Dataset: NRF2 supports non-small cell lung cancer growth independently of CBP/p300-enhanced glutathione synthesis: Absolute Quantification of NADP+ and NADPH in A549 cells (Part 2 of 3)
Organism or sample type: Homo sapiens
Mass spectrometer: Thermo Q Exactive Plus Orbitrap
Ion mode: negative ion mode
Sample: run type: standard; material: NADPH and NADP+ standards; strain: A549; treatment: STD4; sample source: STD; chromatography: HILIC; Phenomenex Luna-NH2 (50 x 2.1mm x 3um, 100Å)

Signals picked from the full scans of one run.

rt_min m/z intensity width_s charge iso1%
0.91 808.970 2.7e4 3 - -
0.91 132.996 2.7e4 3 - -
0.91 60.020 1.0e5 4 - -
0.91 469.029 5.9e4 19 - -
0.92 73.030 6.1e5 5 - -
0.92 216.986 7.6e4 8 - -
0.92 117.929 6.4e4 41 - -
0.92 172.039 3.2e4 21 - -
0.92 176.895 1.1e5 56 - -
0.92 312.172 5.6e4 15 - -
0.92 404.970 4.0e4 11 - -
0.92 71.036 3.2e4 10 - -
0.92 249.038 3.0e4 12 - -
0.93 603.961 3.6e4 2 - -
0.93 133.078 3.6e4 17 - -
0.93 653.935 3.0e4 4 - -
0.93 238.994 2.6e4 4 - -
0.93 141.013 4.1e5 5 - -
0.93 580.957 3.8e4 10 - -
0.93 216.966 3.0e4 5 - -
0.94 172.067 5.0e4 3 - -
0.95 94.981 8.7e5 2 - -
0.95 368.977 6.1e4 2 - -
0.95 109.041 4.2e4 31 - -
0.95 149.061 3.0e4 3 - -
0.95 135.971 6.6e5 4 - -
0.95 141.012 4.5e5 10 - -
0.95 272.883 1.1e5 45 - -
0.95 172.105 7.7e4 5 - -
0.95 141.004 5.7e4 3 - -
0.95 217.027 5.0e4 9 - -
0.95 229.154 3.2e4 20 - -
0.95 750.927 3.1e4 7 - -
0.95 234.929 2.7e4 3 - -
0.96 155.947 7.4e5 3 - -
0.96 273.883 3.3e4 16 - -
0.96 174.112 3.0e4 9 - -
0.96 480.957 2.9e4 3 - -
0.96 387.027 1.0e5 22 - -
0.96 215.994 2.8e4 4 - -
0.96 122.033 2.6e4 3 - -
0.97 305.023 3.2e5 19 - -
0.97 61.021 9.0e4 4 - -
0.97 427.019 8.2e4 25 - -
0.97 265.148 6.1e4 5 - -
0.97 172.111 5.4e4 3 - -
0.97 216.977 5.1e4 5 - -
0.97 494.302 4.6e4 10 - -
0.97 217.036 3.9e4 4 - -
0.97 600.954 3.7e4 6 - -
0.97 76.970 3.7e5 6 - -
0.97 193.054 2.0e5 34 - -
0.97 410.988 1.3e5 26 - -
0.97 330.947 4.4e4 6 - -
0.97 269.248 4.3e4 17 - -
0.97 274.060 3.7e4 3 - -
0.97 216.973 3.2e4 3 - -
0.98 250.145 3.9e4 26 - -
0.98 98.972 3.0e4 6 - -
0.98 288.909 2.7e4 15 - -
0.98 247.041 5.9e4 32 - -
0.98 236.105 5.1e4 7 - -
0.98 272.089 4.5e4 7 - -
0.98 485.312 3.4e4 15 - -
0.98 461.292 2.6e4 9 - -
0.99 200.110 4.4e4 8 - -
0.99 808.969 2.9e4 5 - -
0.99 73.030 6.0e5 2 - -
0.99 119.017 5.3e4 20 - -
0.99 306.027 3.2e4 10 - -
1.00 161.046 2.8e4 20 - -
1.00 603.962 3.2e4 4 - -
1.00 159.093 2.6e4 10 - -
1.01 339.200 1.0e5 33 - -
1.01 91.030 8.3e4 8 - -
1.01 509.022 4.4e4 14 - -
1.01 239.067 3.1e4 21 - -
1.01 365.267 3.1e4 6 - -
1.01 217.071 3.0e4 6 - -
1.01 540.002 2.7e4 2 - -
1.01 241.171 2.6e4 20 - -
1.01 216.986 7.7e4 11 - -
1.01 137.967 7.2e4 50 - -
1.01 141.028 5.7e4 18 - -
1.01 216.979 4.3e4 3 - -
1.01 238.994 3.3e4 2 - -
1.01 71.037 2.8e4 4 - -
1.02 94.981 8.9e5 3 - -
1.02 141.012 4.1e5 6 - -
1.02 328.985 1.4e5 26 - -
1.02 293.176 1.1e5 66 - -
1.02 129.031 5.7e4 7 - -
1.02 404.970 4.2e4 11 - -
1.02 122.033 3.9e4 7 - -
1.02 559.951 3.7e4 4 - -
1.02 96.978 3.6e4 7 - -
1.02 553.339 3.2e4 6 - -
1.02 184.996 2.6e4 3 - -
1.03 172.082 5.6e5 15 - -
1.03 172.094 4.0e5 18 - -
1.03 345.016 1.1e5 26 - -
1.03 252.151 3.9e4 24 - -
1.03 330.947 3.6e4 7 - -
1.03 336.964 3.3e4 8 - -
1.03 298.157 3.3e4 3 - -
1.03 615.943 2.6e4 5 - -
1.03 286.912 7.7e4 28 - -
1.03 63.993 6.1e4 30 - -
1.03 122.023 5.9e4 11 - -
1.03 216.971 4.6e4 3 - -
1.03 248.080 4.2e4 13 - -
1.03 217.037 3.8e4 4 - -
1.03 236.166 3.3e4 17 - -
1.03 100.926 3.1e4 7 - -
1.03 138.020 3.1e4 3 - -
1.03 283.256 2.7e4 6 - -
1.04 142.996 7.9e4 25 - -
1.04 450.980 5.8e4 13 - -
1.04 202.030 4.7e4 6 - -
1.04 182.013 3.7e4 15 - -
1.05 263.013 1.8e5 23 - -
1.05 492.991 8.8e4 24 - -
1.05 94.030 4.1e4 10 - -
1.05 269.213 3.4e4 21 - -
1.05 277.131 3.4e4 8 - -
1.05 304.141 3.2e4 4 - -
1.05 435.276 3.1e4 3 - -
1.05 141.012 4.5e5 10 - -
1.05 574.993 6.4e4 13 - -
1.05 539.956 3.2e4 2 - -
1.05 228.205 3.1e4 6 - -
1.06 155.947 7.2e5 4 - -
1.06 112.986 3.0e5 9 - -
1.06 297.153 1.3e5 41 - -
1.06 168.016 4.2e4 14 - -
1.06 119.062 3.9e4 12 - -
1.06 108.007 3.1e4 18 - -
1.06 149.024 3.0e4 4 - -
1.06 187.018 2.8e4 3 - -
1.06 89.015 2.9e4 4 - -
1.06 208.073 2.8e4 9 - -
1.07 94.981 1.0e6 5 - -
1.07 141.013 3.3e5 5 - -
1.07 76.970 3.3e5 4 - -
1.07 608.970 4.2e4 10 - -
1.07 253.217 3.5e4 23 - -
1.07 665.916 3.2e4 2 - -
1.07 347.999 2.7e4 2 - -
1.07 183.993 4.3e5 18 1 8
1.07 137.937 5.9e4 34 - -
1.07 249.970 4.2e4 25 - -
1.07 118.970 3.6e4 13 - -
1.07 286.104 3.3e4 9 - -
1.07 288.909 3.3e4 13 - -
1.07 174.059 3.1e4 15 - -
1.07 78.967 2.6e4 12 - -
1.08 181.010 6.6e5 20 - -
1.08 172.081 5.2e5 12 - -
1.08 176.043 1.0e5 32 - -
1.08 480.957 5.0e4 4 - -
1.08 158.912 4.8e4 12 - -
1.08 253.075 3.7e4 27 - -
1.08 285.271 3.6e4 18 - -
1.08 580.957 3.1e4 6 - -
1.08 144.025 2.9e4 20 - -
1.08 110.976 2.6e4 3 - -
1.08 325.184 2.0e5 46 1 28
1.08 568.977 1.6e5 29 - -
1.08 246.981 1.4e5 19 - -
1.08 157.054 9.8e4 12 - -
1.08 200.110 4.7e4 5 - -
1.08 297.243 4.7e4 17 - -
1.08 526.966 4.4e4 27 - -
1.08 285.047 3.8e4 24 - -
1.08 336.898 3.5e4 25 3 87
1.08 577.949 3.5e4 3 - -
1.08 434.948 3.4e4 3 - -
1.08 600.954 3.3e4 6 - -
1.09 213.056 2.7e5 10 1 17
1.09 101.061 3.0e4 9 - -
1.09 422.005 2.9e4 3 - -
1.09 311.169 2.6e5 49 - -
1.09 60.020 8.1e4 6 - -
1.09 156.063 5.5e4 11 - -
1.09 236.185 4.4e4 18 - -
1.09 808.970 3.0e4 2 - -
1.10 112.986 3.7e5 2 - -
1.10 174.962 8.6e4 29 - -
1.10 78.966 4.1e4 20 - -
1.10 302.170 3.6e4 11 - -
1.10 74.033 2.9e4 3 - -
1.11 256.996 2.0e5 8 - -
1.11 281.249 1.1e5 25 - -
1.11 204.971 5.6e4 12 - -
1.11 172.107 4.6e4 3 - -
1.11 592.938 4.5e4 8 - -
1.11 585.008 3.7e4 8 - -
1.11 196.903 3.4e4 3 - -
1.11 221.046 3.3e4 5 - -
1.11 419.281 3.2e4 13 - -
